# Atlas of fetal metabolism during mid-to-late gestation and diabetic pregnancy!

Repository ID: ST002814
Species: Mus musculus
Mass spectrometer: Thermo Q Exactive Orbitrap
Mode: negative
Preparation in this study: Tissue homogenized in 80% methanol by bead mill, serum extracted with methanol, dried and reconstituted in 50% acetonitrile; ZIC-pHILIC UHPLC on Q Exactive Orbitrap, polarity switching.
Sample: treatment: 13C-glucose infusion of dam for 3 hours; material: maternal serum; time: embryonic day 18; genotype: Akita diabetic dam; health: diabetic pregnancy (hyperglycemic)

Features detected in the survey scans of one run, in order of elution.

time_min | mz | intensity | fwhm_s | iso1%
7.42 | 135.047 | 8.3e4 | 24 | -
7.42 | 224.067 | 5.7e4 | 12 | -
7.47 | 136.050 | 6.2e5 | 30 | -
7.47 | 104.033 | 6.0e5 | 34 | -
7.47 | 163.051 | 5.8e5 | 30 | -
7.47 | 121.040 | 5.1e5 | 30 | -
7.47 | 164.054 | 5.0e5 | 30 | -
7.47 | 144.037 | 4.7e5 | 34 | -
7.47 | 125.003 | 4.7e5 | 22 | -
7.47 | 73.019 | 4.7e5 | 34 | -
7.47 | 95.012 | 3.3e5 | 34 | -
7.47 | 306.065 | 2.9e5 | 21 | 35
7.47 | 370.154 | 2.4e5 | 27 | -
7.47 | 166.061 | 2.1e5 | 34 | -
7.47 | 89.014 | 1.7e5 | 33 | -
7.47 | 145.052 | 1.5e5 | 19 | -
7.47 | 286.977 | 1.5e5 | 21 | -
7.47 | 97.019 | 1.1e5 | 27 | -
7.47 | 308.072 | 9.9e4 | 18 | -
7.47 | 152.054 | 9.3e4 | 27 | -
7.47 | 181.037 | 8.4e4 | 15 | -
7.47 | 199.169 | 8.3e4 | 43 | -
7.47 | 179.063 | 7.7e4 | 18 | -
7.47 | 388.066 | 7.6e4 | 22 | -
7.47 | 178.992 | 6.7e4 | 21 | -
7.47 | 76.038 | 6.0e4 | 21 | -
7.47 | 185.142 | 5.1e4 | 18 | -
7.53 | 145.013 | 5.8e5 | 18 | -
7.53 | 145.106 | 5.5e5 | 15 | -
7.53 | 270.075 | 5.2e5 | 19 | 26
7.53 | 145.054 | 4.7e5 | 15 | -
7.53 | 366.107 | 4.4e5 | 40 | -
7.53 | 145.066 | 4.3e5 | 19 | -
7.53 | 145.048 | 2.4e5 | 24 | -
7.53 | 89.041 | 2.1e5 | 37 | -
7.53 | 145.067 | 1.9e5 | 15 | -
7.53 | 202.071 | 1.8e5 | 22 | -
7.53 | 86.031 | 1.7e5 | 31 | -
7.53 | 151.050 | 1.5e5 | 31 | -
7.53 | 346.054 | 1.4e5 | 19 | -
7.53 | 300.038 | 1.3e5 | 24 | -
7.53 | 134.043 | 1.3e5 | 34 | -
7.53 | 558.205 | 1.0e5 | 28 | -
7.53 | 492.118 | 1.0e5 | 28 | -
7.53 | 396.017 | 8.8e4 | 18 | -
7.53 | 495.127 | 8.6e4 | 22 | -
7.53 | 493.121 | 7.0e4 | 21 | -
7.53 | 92.023 | 6.9e4 | 18 | -
7.53 | 92.056 | 5.4e4 | 24 | -
7.53 | 80.964 | 4.9e4 | 24 | -
7.57 | 371.116 | 5.6e5 | 40 | -
7.57 | 193.034 | 5.0e5 | 21 | -
7.57 | 372.127 | 4.8e5 | 40 | -
7.57 | 335.094 | 3.8e5 | 33 | -
7.57 | 372.119 | 3.6e5 | 37 | -
7.57 | 128.053 | 3.6e5 | 18 | -
7.57 | 553.186 | 3.3e5 | 33 | -
7.57 | 178.033 | 2.8e5 | 15 | -
7.57 | 129.056 | 2.8e5 | 15 | -
7.57 | 115.002 | 2.3e5 | 21 | -
7.57 | 554.189 | 2.2e5 | 33 | -
7.57 | 559.206 | 2.2e5 | 33 | 44
7.57 | 242.050 | 1.8e5 | 19 | -
7.57 | 129.037 | 1.8e5 | 18 | -
7.57 | 556.196 | 1.7e5 | 37 | -
7.57 | 181.043 | 1.7e5 | 18 | -
7.57 | 125.034 | 1.7e5 | 18 | -
7.57 | 550.176 | 1.6e5 | 31 | -
7.57 | 549.173 | 1.6e5 | 31 | -
7.57 | 292.133 | 1.6e5 | 18 | -
7.57 | 378.148 | 1.5e5 | 37 | -
7.57 | 195.123 | 1.5e5 | 18 | -
7.57 | 548.170 | 1.5e5 | 28 | -
7.57 | 173.044 | 1.4e5 | 24 | -
7.57 | 293.136 | 1.4e5 | 12 | -
7.57 | 248.071 | 1.3e5 | 19 | -
7.57 | 552.185 | 1.3e5 | 34 | -
7.57 | 382.046 | 1.3e5 | 24 | -
7.57 | 253.055 | 1.3e5 | 15 | -
7.57 | 551.179 | 1.3e5 | 28 | -
7.57 | 547.166 | 1.2e5 | 34 | -
7.57 | 557.199 | 1.2e5 | 31 | -
7.57 | 308.031 | 1.1e5 | 12 | -
7.57 | 182.987 | 1.1e5 | 55 | -
7.57 | 194.028 | 7.1e4 | 24 | -
7.57 | 171.137 | 6.8e4 | 43 | -
7.57 | 180.036 | 6.3e4 | 18 | -
7.62 | 314.118 | 4.7e5 | 15 | -
7.62 | 272.107 | 4.3e5 | 15 | -
7.62 | 188.102 | 3.5e5 | 15 | -
7.62 | 315.118 | 3.1e5 | 15 | -
7.62 | 114.018 | 2.7e5 | 15 | -
7.62 | 299.096 | 2.6e5 | 15 | -
7.62 | 356.148 | 2.1e5 | 18 | -
7.62 | 555.192 | 2.0e5 | 33 | -
7.62 | 195.080 | 2.0e5 | 15 | -
7.62 | 363.072 | 2.0e5 | 15 | -
7.62 | 145.071 | 1.9e5 | 12 | -
7.62 | 316.124 | 1.8e5 | 15 | -
7.62 | 191.055 | 1.7e5 | 24 | -
7.62 | 269.097 | 1.7e5 | 12 | -
7.62 | 267.071 | 1.6e5 | 21 | -
7.62 | 365.119 | 1.5e5 | 15 | -
7.62 | 130.040 | 1.4e5 | 18 | -
7.62 | 278.042 | 1.4e5 | 12 | -
7.62 | 195.040 | 1.4e5 | 12 | -
7.62 | 195.059 | 1.4e5 | 15 | -
7.62 | 171.018 | 1.3e5 | 15 | -
7.62 | 369.093 | 1.3e5 | 15 | -
7.62 | 195.042 | 1.1e5 | 12 | -
7.62 | 111.007 | 8.6e4 | 71 | -
7.62 | 561.213 | 8.1e4 | 24 | -
7.62 | 294.140 | 7.7e4 | 12 | -
7.62 | 159.028 | 6.0e4 | 15 | -
7.62 | 98.023 | 5.4e4 | 27 | -
7.68 | 266.087 | 5.7e5 | 18 | -
7.68 | 384.101 | 4.8e5 | 15 | -
7.68 | 385.104 | 3.8e5 | 15 | -
7.68 | 175.071 | 3.5e5 | 15 | -
7.68 | 382.102 | 3.4e5 | 15 | -
7.68 | 161.055 | 3.3e5 | 15 | -
7.68 | 386.108 | 3.2e5 | 18 | -
7.68 | 267.090 | 2.4e5 | 12 | -
7.68 | 167.042 | 2.2e5 | 21 | -
7.68 | 268.094 | 2.1e5 | 12 | -
7.68 | 299.116 | 1.3e5 | 52 | -
7.68 | 196.027 | 1.3e5 | 12 | -
7.68 | 343.044 | 1.2e5 | 18 | -
7.68 | 297.971 | 1.1e5 | 24 | -
7.68 | 275.045 | 1.0e5 | 61 | -
7.68 | 218.066 | 1.0e5 | 12 | -
7.68 | 137.006 | 9.2e4 | 15 | -
7.68 | 182.933 | 8.4e4 | 36 | -
7.68 | 122.001 | 7.6e4 | 18 | -
7.68 | 377.101 | 6.9e4 | 15 | -
7.73 | 305.098 | 5.1e5 | 9 | -
7.73 | 225.098 | 3.9e5 | 21 | -
7.73 | 166.016 | 3.3e5 | 9 | -
7.73 | 273.006 | 2.8e5 | 18 | -
7.73 | 371.081 | 2.6e5 | 12 | 28
7.73 | 170.995 | 2.4e5 | 70 | -
7.73 | 299.023 | 2.3e5 | 12 | -
7.73 | 217.081 | 1.9e5 | 12 | -
7.73 | 444.170 | 1.9e5 | 18 | -
7.73 | 288.055 | 1.6e5 | 12 | -
7.73 | 264.108 | 1.4e5 | 15 | -
7.73 | 144.005 | 1.3e5 | 61 | -
7.78 | 511.097 | 5.5e5 | 14 | -
7.78 | 512.101 | 5.3e5 | 11 | 26
7.78 | 454.043 | 3.0e5 | 14 | -
7.78 | 461.082 | 1.7e5 | 11 | -
7.83 | 163.985 | 4.0e5 | 18 | -
7.83 | 329.073 | 2.9e5 | 15 | -
7.83 | 130.999 | 2.8e5 | 14 | -
7.83 | 328.979 | 2.5e5 | 24 | -
7.83 | 505.037 | 1.3e5 | 11 | -
7.87 | 824.585 | 4.6e5 | 12 | 58
7.87 | 462.066 | 4.2e5 | 12 | -
7.87 | 329.061 | 3.7e5 | 18 | -
7.87 | 164.021 | 2.0e5 | 18 | -
7.87 | 540.116 | 1.2e5 | 24 | -
7.87 | 214.047 | 8.5e4 | 24 | -
7.92 | 291.104 | 5.5e5 | 21 | -
7.92 | 168.005 | 4.8e5 | 15 | -
7.92 | 169.975 | 4.6e5 | 18 | -
7.92 | 284.031 | 3.3e5 | 12 | -
7.92 | 291.017 | 3.3e5 | 18 | -
7.92 | 273.071 | 3.1e5 | 18 | -
7.92 | 291.151 | 2.9e5 | 12 | -
7.92 | 311.018 | 2.4e5 | 15 | -
7.92 | 73.230 | 2.3e5 | 15 | -
7.92 | 244.000 | 2.2e5 | 18 | -
7.92 | 183.990 | 2.0e5 | 15 | -
7.92 | 90.970 | 2.0e5 | 15 | -
7.92 | 164.455 | 1.7e5 | 12 | -
7.92 | 187.071 | 1.1e5 | 24 | -
7.92 | 182.897 | 1.1e5 | 63 | -
7.92 | 951.155 | 1.1e5 | 18 | -
7.92 | 77.296 | 9.4e4 | 12 | -
7.92 | 143.081 | 8.0e4 | 18 | -
7.92 | 279.232 | 7.7e4 | 30 | -
7.92 | 244.963 | 7.7e4 | 175 | -
7.97 | 816.094 | 5.9e5 | 9 | 78
7.97 | 164.030 | 5.6e5 | 15 | -
7.97 | 164.001 | 5.2e5 | 18 | -
7.97 | 72.771 | 4.6e5 | 21 | -
7.97 | 156.072 | 3.7e5 | 12 | -
7.97 | 156.027 | 3.5e5 | 18 | -
7.97 | 583.171 | 3.2e5 | 21 | -
7.97 | 808.606 | 2.9e5 | 9 | -
7.97 | 182.989 | 1.4e5 | 110 | -
7.97 | 272.032 | 1.3e5 | 15 | -
7.97 | 654.075 | 1.3e5 | 12 | -
7.97 | 125.985 | 1.2e5 | 21 | -
7.97 | 665.068 | 1.1e5 | 28 | -
7.97 | 369.059 | 8.7e4 | 27 | -
7.97 | 203.102 | 6.6e4 | 24 | -
8.02 | 313.106 | 6.1e5 | 28 | 28
8.02 | 313.194 | 5.0e5 | 15 | -
8.02 | 605.140 | 4.6e5 | 15 | 48
